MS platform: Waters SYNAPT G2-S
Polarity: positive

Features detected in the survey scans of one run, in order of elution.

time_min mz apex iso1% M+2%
3.12 370.128 3.7e3 - -
3.12 196.133 3.5e3 - -
3.12 221.116 3.4e3 - -
3.20 303.084 6.3e3 - -
3.20 293.172 4.4e3 - -
3.20 221.153 2.6e3 - -
3.20 497.140 2.4e3 - -
3.35 351.177 4.0e3 - -
3.35 343.171 3.8e3 - -
3.35 285.130 3.7e3 - -
3.35 279.119 3.6e3 - -
3.35 471.217 2.7e3 - -
3.41 405.152 5.6e3 - -
3.41 349.121 4.8e3 - -
3.41 395.166 4.4e3 - -
3.41 429.172 3.2e3 - -
3.49 331.080 6.1e3 - -
3.49 353.194 4.1e3 - -
3.49 451.192 4.0e3 - -
3.49 297.112 3.7e3 - -
3.49 357.133 3.2e3 - -
3.49 277.103 2.5e3 - -
3.49 225.124 2.5e3 - -
3.49 413.251 2.1e3 - -
3.49 395.238 1.2e3 - -
3.55 335.183 2.8e3 - -
3.55 144.045 2.5e3 - -
3.55 349.161 1.9e3 - -
3.55 281.080 1.6e3 - -
3.55 379.171 1.5e3 - -
3.61 125.096 6.9e3 - -
3.61 273.166 6.0e3 - -
3.61 474.231 3.8e3 - -
3.61 374.252 3.5e3 - -
3.61 233.117 3.4e3 - -
3.61 271.097 2.7e3 - -
3.69 259.096 6.7e3 - -
3.69 260.089 6.0e3 - -
3.69 288.119 5.4e3 - -
3.69 317.135 5.0e3 - -
3.69 367.173 3.4e3 - -
3.76 225.109 6.9e3 - -
3.76 151.075 5.9e3 - -
3.76 273.075 4.8e3 - -
3.76 283.151 4.3e3 - -
3.76 138.055 3.6e3 - -
3.76 373.180 3.0e3 - -
3.76 177.091 2.5e3 - -
3.76 338.163 2.1e3 - -
3.84 229.141 3.3e3 - -
3.84 228.101 2.9e3 - -
3.84 302.135 2.2e3 - -
3.84 172.097 1.9e3 - -
3.90 181.086 6.4e3 - -
3.90 198.113 5.1e3 - -
3.90 180.102 2.1e3 - -
3.90 263.888 1.7e3 - -
3.98 395.203 6.9e3 - -
3.98 376.976 5.0e3 - -
3.98 170.117 5.0e3 - -
3.98 799.168 4.8e3 - -
3.98 225.148 4.6e3 - -
3.98 299.021 3.0e3 - -
3.98 236.134 2.7e3 - -
3.98 118.087 2.6e3 - -
3.98 174.058 2.2e3 - -
3.98 337.038 1.6e3 - -
3.98 395.130 1.6e3 - -
4.04 207.138 5.7e3 - -
4.04 401.177 4.1e3 - -
4.04 304.115 1.6e3 - -
4.10 193.159 6.6e3 - -
4.10 287.054 6.2e3 - -
4.10 397.146 4.4e3 - -
4.10 217.082 4.3e3 - -
4.10 431.164 3.9e3 - -
4.10 305.136 3.5e3 - -
4.10 161.133 1.3e3 - -
4.18 291.120 6.6e3 - -
4.18 301.161 5.6e3 - -
4.18 211.170 3.4e3 - -
4.18 359.148 3.4e3 - -
4.18 279.093 2.1e3 - -
4.18 401.155 2.1e3 - -
4.18 111.081 1.1e3 - -
4.24 237.110 6.2e3 - -
4.24 276.121 6.0e3 - -
4.24 217.122 4.8e3 - -
4.24 268.154 4.6e3 - -
4.24 245.117 3.9e3 - -
4.24 289.142 3.7e3 - -
4.24 139.076 3.5e3 - -
4.24 219.100 3.4e3 - -
4.24 157.101 1.4e3 - -
4.24 476.245 1.3e3 - -
4.24 199.112 1.3e3 - -
4.24 453.170 1.3e3 - -
4.24 425.213 1.1e3 - -
4.24 383.204 9.9e2 - -
4.33 132.081 6.6e3 - -
4.33 385.146 5.7e3 - -
4.33 178.086 4.6e3 - -
4.33 443.223 3.5e3 - -
4.33 244.096 3.1e3 - -
4.33 222.110 2.6e3 - -
4.33 381.187 1.7e3 - -
4.33 277.105 1.5e3 - -
4.33 333.130 1.3e3 - -
4.33 349.197 7.5e2 - -
4.39 286.105 5.4e3 - -
4.39 371.202 3.9e3 - -
4.39 465.170 2.6e3 - -
4.39 310.107 2.1e3 - -
4.47 325.143 6.2e3 - -
4.47 247.093 5.3e3 - -
4.47 417.153 4.2e3 - -
4.47 164.107 3.9e3 - -
4.47 409.217 1.1e3 - -
4.47 342.135 1.0e3 - -
4.53 357.187 6.5e3 - -
4.53 258.169 5.3e3 - -
4.53 199.021 4.2e3 - -
4.53 153.055 1.9e3 - -
4.59 281.172 6.5e3 - -
4.59 223.169 6.2e3 - -
4.59 463.155 5.6e3 - -
4.59 394.146 4.0e3 - -
4.59 140.068 2.8e3 - -
4.59 410.183 2.5e3 - -
4.59 205.159 2.4e3 - -
4.59 363.176 1.6e3 - -
4.59 174.091 1.1e3 - -
4.67 147.081 6.7e3 - -
4.67 453.207 6.4e3 - -
4.67 173.132 5.4e3 - -
4.67 177.164 2.6e3 - -
4.67 317.135 2.1e3 - -
4.67 296.152 1.9e3 - -
4.67 315.120 1.2e3 - -
4.67 361.161 1.1e3 - -
4.67 259.134 7.9e2 - -
4.73 425.141 6.0e3 - -
4.73 371.130 5.1e3 - -
4.73 473.104 4.6e3 - -
4.73 224.128 4.1e3 - -
4.73 437.176 2.1e3 - -
4.73 417.113 1.3e3 - -
4.73 332.147 1.2e3 - -
4.73 415.265 1.2e3 - -
4.81 309.130 4.7e3 - -
4.81 130.065 4.3e3 - -
4.81 344.150 4.2e3 - -
4.81 310.162 3.4e3 - -
4.81 183.138 3.4e3 - -
4.81 289.141 2.8e3 - -
4.81 285.111 2.5e3 - -
4.81 401.154 2.3e3 - -
4.81 171.149 1.1e3 - -
4.87 429.207 4.5e3 - -
4.87 191.143 3.9e3 18 -
4.87 123.056 9.7e2 - -
4.95 281.172 6.2e3 - -
4.95 459.219 4.5e3 - -
4.95 356.242 3.1e3 - -
4.95 203.143 1.6e3 - -
4.95 335.180 1.2e3 - -
4.95 115.965 1.1e3 - -
4.95 117.935 7.2e2 - -
5.01 227.125 6.6e3 - -
5.01 233.080 5.3e3 - -
5.01 439.229 4.8e3 - -
5.01 271.096 3.8e3 - -
5.01 439.189 3.1e3 - -
5.01 189.091 2.4e3 - -
5.01 220.095 2.2e3 - -
5.07 175.148 3.7e3 - -
5.07 208.098 1.7e3 - -
5.07 268.910 7.4e2 - -
5.07 126.972 7.2e2 - -
5.07 365.102 6.3e2 - -
5.15 121.065 5.8e3 - -
5.15 233.153 4.7e3 - -
5.15 195.912 1.8e3 - -
5.15 170.097 1.3e3 - -
5.15 190.933 1.2e3 - -
5.15 141.984 9.0e2 - -
5.21 113.964 4.9e3 - -
5.21 247.132 4.6e3 - -
5.21 217.104 2.0e3 - -
5.21 125.987 7.0e2 - -
5.29 278.137 6.9e3 - -
5.29 269.136 4.3e3 - -
5.29 194.118 3.3e3 - -
5.29 467.187 2.6e3 - -
5.29 349.123 2.4e3 - -
5.29 141.959 1.4e3 - -
5.35 309.167 2.8e3 - -
5.35 312.123 2.0e3 - -
5.44 223.064 5.6e3 - -
5.44 383.167 3.7e3 - -
